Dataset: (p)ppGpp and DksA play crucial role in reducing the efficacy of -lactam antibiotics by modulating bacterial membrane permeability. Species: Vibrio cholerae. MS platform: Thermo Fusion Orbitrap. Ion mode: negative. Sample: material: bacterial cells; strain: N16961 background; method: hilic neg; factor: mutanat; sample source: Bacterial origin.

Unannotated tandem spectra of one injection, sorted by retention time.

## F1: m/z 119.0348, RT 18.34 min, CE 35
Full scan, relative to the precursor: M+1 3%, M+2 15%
[
59.014, 999
]

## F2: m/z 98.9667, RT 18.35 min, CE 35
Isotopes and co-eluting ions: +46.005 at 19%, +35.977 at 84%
[
50.462, 239
54.306, 247
59.013, 420
60.993, 999
66.846, 213
72.598, 270
92.787, 230
]

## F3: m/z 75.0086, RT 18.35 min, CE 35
[
52.335, 263
58.820, 254
60.262, 300
63.168, 249
66.952, 235
68.369, 238
69.329, 244
75.008, 999
]

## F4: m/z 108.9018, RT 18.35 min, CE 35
[
51.012, 990
57.900, 999
76.080, 920
86.014, 898
]

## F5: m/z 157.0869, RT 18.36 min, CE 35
[
59.014, 999
]

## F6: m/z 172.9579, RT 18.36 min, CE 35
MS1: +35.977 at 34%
[
54.559, 530
63.804, 616
91.531, 578
98.817, 613
103.657, 566
134.962, 656
154.947, 999
168.263, 511
]

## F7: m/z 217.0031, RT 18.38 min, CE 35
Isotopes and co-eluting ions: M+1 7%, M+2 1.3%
[
59.014, 999
65.698, 58
72.393, 62
76.179, 57
99.413, 65
107.621, 58
108.592, 58
173.554, 155
174.992, 279
]

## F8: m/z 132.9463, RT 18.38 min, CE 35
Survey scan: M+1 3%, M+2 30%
[
55.540, 146
55.988, 164
59.014, 999
62.222, 184
63.541, 171
64.361, 162
64.677, 144
65.434, 152
69.430, 156
106.439, 152
]

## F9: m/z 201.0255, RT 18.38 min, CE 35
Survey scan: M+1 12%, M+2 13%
[
55.501, 111
59.014, 999
77.245, 99
81.673, 118
90.417, 111
109.153, 105
139.305, 109
141.431, 106
180.420, 132
182.399, 93
192.191, 100
]

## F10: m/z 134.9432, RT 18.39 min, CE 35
[
52.053, 338
59.013, 999
71.002, 351
]

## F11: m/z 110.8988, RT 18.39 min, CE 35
[
51.240, 999
61.016, 998
63.662, 911
68.493, 933
70.866, 937
73.143, 976
83.988, 897
87.570, 892
]

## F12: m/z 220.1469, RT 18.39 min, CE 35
[
53.984, 378
59.013, 837
148.052, 794
166.983, 507
205.123, 566
220.146, 999
]

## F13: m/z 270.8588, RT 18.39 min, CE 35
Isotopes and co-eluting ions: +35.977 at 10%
[
75.079, 799
77.441, 819
79.349, 836
86.416, 853
94.352, 770
114.635, 854
127.625, 978
150.562, 999
157.706, 922
166.780, 757
249.407, 994
268.793, 939
]

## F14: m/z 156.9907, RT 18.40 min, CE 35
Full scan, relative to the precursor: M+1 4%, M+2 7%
[
59.014, 999
]

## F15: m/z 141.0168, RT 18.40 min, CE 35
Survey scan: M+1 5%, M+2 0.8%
[
59.014, 999
]

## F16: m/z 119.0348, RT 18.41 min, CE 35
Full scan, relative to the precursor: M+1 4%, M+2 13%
[
59.014, 999
]

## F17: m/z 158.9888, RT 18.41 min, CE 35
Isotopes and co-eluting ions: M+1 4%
[
59.013, 999
]

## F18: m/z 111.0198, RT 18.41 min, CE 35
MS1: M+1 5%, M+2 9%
[
52.972, 608
53.147, 583
53.746, 565
67.368, 574
73.032, 582
75.488, 570
79.205, 637
81.327, 626
111.019, 999
]

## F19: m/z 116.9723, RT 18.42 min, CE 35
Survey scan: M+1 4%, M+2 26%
[
59.013, 999
64.873, 353
73.029, 533
94.485, 357
]

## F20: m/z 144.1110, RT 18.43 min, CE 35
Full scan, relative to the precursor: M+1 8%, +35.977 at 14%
[
67.082, 999
100.139, 844
117.901, 990
133.924, 925
]

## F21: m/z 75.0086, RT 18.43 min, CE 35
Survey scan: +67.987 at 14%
[
54.718, 266
55.103, 287
60.401, 272
75.008, 999
]

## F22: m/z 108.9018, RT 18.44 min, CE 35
[
55.320, 648
65.791, 733
74.852, 999
84.455, 757
]

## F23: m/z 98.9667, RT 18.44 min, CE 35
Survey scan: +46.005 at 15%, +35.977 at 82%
[
54.559, 419
57.500, 394
57.801, 395
59.013, 685
60.993, 999
66.153, 440
84.015, 413
86.695, 413
]

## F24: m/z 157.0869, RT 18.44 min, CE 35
[
59.014, 999
]

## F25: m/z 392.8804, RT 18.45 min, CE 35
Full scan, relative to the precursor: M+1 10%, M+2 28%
[
59.013, 999
82.072, 249
114.957, 336
156.990, 350
181.891, 290
316.264, 265
]

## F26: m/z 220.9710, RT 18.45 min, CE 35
[
59.013, 999
104.995, 443
110.987, 473
167.175, 504
198.096, 505
]

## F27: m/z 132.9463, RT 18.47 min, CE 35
[
53.982, 166
59.013, 999
65.910, 200
71.097, 156
85.003, 171
]

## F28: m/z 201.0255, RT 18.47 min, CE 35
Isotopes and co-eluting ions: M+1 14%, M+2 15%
[
59.014, 999
60.903, 94
85.993, 95
117.972, 93
140.880, 105
155.121, 97
]

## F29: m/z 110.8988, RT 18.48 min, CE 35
[
51.311, 999
53.429, 771
55.615, 825
55.676, 836
57.139, 683
60.602, 730
67.946, 667
72.340, 739
75.580, 698
85.962, 714
102.227, 757
]

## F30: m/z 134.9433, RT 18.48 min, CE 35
[
59.013, 999
96.118, 302
113.870, 335
]

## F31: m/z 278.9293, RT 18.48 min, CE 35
[
52.080, 285
59.013, 999
141.016, 300
158.983, 241
187.110, 268
263.270, 256
]

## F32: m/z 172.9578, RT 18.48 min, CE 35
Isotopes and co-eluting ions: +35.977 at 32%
[
51.458, 352
51.526, 325
55.696, 358
66.300, 369
67.176, 356
76.278, 405
79.143, 338
82.693, 374
96.157, 356
124.396, 358
139.630, 345
140.764, 345
142.508, 448
154.947, 999
]

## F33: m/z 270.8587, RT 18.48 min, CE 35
[
59.982, 659
83.963, 646
144.108, 758
149.997, 999
150.003, 802
156.098, 677
]

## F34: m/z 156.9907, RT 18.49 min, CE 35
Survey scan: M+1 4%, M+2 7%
[
59.014, 999
]

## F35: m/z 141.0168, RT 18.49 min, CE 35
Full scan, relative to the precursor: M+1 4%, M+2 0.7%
[
59.014, 999
]

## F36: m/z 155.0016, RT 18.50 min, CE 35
[
59.014, 999
]

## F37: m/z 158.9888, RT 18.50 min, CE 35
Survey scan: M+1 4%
[
59.014, 999
61.018, 50
]

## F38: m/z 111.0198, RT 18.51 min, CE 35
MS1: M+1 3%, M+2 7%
[
56.476, 610
90.170, 542
91.372, 659
102.844, 550
111.019, 999
]

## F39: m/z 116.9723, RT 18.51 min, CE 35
[
52.626, 338
58.665, 358
59.013, 999
60.217, 393
68.512, 371
71.419, 353
73.029, 480
75.008, 489
93.141, 363
93.711, 363
97.420, 388
]

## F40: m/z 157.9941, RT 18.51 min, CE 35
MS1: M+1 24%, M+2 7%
[
59.014, 999
60.017, 276
]

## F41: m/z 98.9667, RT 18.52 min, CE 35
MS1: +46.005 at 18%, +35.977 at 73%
[
50.079, 283
55.260, 298
57.364, 285
59.013, 374
60.993, 999
64.129, 280
66.133, 246
70.539, 276
73.807, 250
77.121, 278
87.135, 251
91.817, 285
96.397, 309
]

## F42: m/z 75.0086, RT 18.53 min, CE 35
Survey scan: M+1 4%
[
57.762, 390
61.328, 345
66.093, 348
68.880, 425
75.008, 999
]

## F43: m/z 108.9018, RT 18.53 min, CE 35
[
50.725, 877
52.894, 807
56.198, 924
59.974, 831
90.799, 863
92.751, 956
94.563, 999
100.535, 963
]

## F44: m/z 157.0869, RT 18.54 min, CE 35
[
59.014, 999
]

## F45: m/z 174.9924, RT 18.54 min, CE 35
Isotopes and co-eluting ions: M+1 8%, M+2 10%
[
59.014, 999
71.089, 191
102.872, 170
103.053, 177
109.977, 201
129.028, 196
133.840, 170
166.992, 176
]

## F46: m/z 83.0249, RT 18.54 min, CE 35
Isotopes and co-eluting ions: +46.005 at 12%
[
83.025, 999
]

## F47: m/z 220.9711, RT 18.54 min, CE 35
[
59.013, 999
71.001, 418
75.993, 410
118.936, 451
142.115, 449
181.848, 470
]

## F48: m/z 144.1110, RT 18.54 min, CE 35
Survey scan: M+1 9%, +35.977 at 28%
[
52.570, 728
55.752, 761
58.701, 745
60.695, 780
61.988, 999
63.664, 724
68.635, 749
93.017, 855
]

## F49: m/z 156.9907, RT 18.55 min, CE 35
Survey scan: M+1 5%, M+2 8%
[
59.014, 999
]

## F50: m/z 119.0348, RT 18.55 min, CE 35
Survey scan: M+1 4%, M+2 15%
[
59.014, 999
]

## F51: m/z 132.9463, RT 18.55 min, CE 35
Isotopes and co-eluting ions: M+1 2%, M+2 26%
[
53.730, 142
59.013, 999
59.172, 139
66.369, 137
69.693, 179
82.611, 163
87.481, 154
108.523, 145
124.925, 146
]

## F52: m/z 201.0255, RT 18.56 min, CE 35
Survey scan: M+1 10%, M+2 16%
[
59.013, 999
139.865, 101
142.845, 112
144.019, 97
189.938, 116
]

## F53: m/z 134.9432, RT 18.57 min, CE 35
[
59.013, 999
72.030, 335
78.046, 390
81.936, 370
99.925, 454
128.157, 354
]

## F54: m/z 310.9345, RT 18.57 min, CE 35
[
59.013, 999
65.067, 254
73.032, 236
76.903, 253
232.990, 245
267.332, 249
]

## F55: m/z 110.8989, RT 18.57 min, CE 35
[
51.362, 935
53.431, 999
57.838, 921
60.211, 948
74.212, 841
74.422, 835
85.760, 908
101.044, 925
105.955, 920
]

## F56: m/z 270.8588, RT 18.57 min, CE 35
[
59.013, 803
79.873, 713
149.985, 999
150.004, 860
150.023, 812
]

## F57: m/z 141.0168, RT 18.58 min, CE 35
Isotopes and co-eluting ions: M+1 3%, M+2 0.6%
[
59.014, 999
]

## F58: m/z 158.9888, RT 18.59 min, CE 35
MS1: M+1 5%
[
59.014, 999
61.018, 54
]

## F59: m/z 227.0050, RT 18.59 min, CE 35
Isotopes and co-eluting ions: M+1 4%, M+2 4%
[
58.010, 49
59.014, 999
148.973, 116
166.983, 208
]

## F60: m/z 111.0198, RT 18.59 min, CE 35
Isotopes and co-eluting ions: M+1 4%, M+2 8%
[
51.946, 420
76.012, 426
76.315, 417
111.020, 999
]
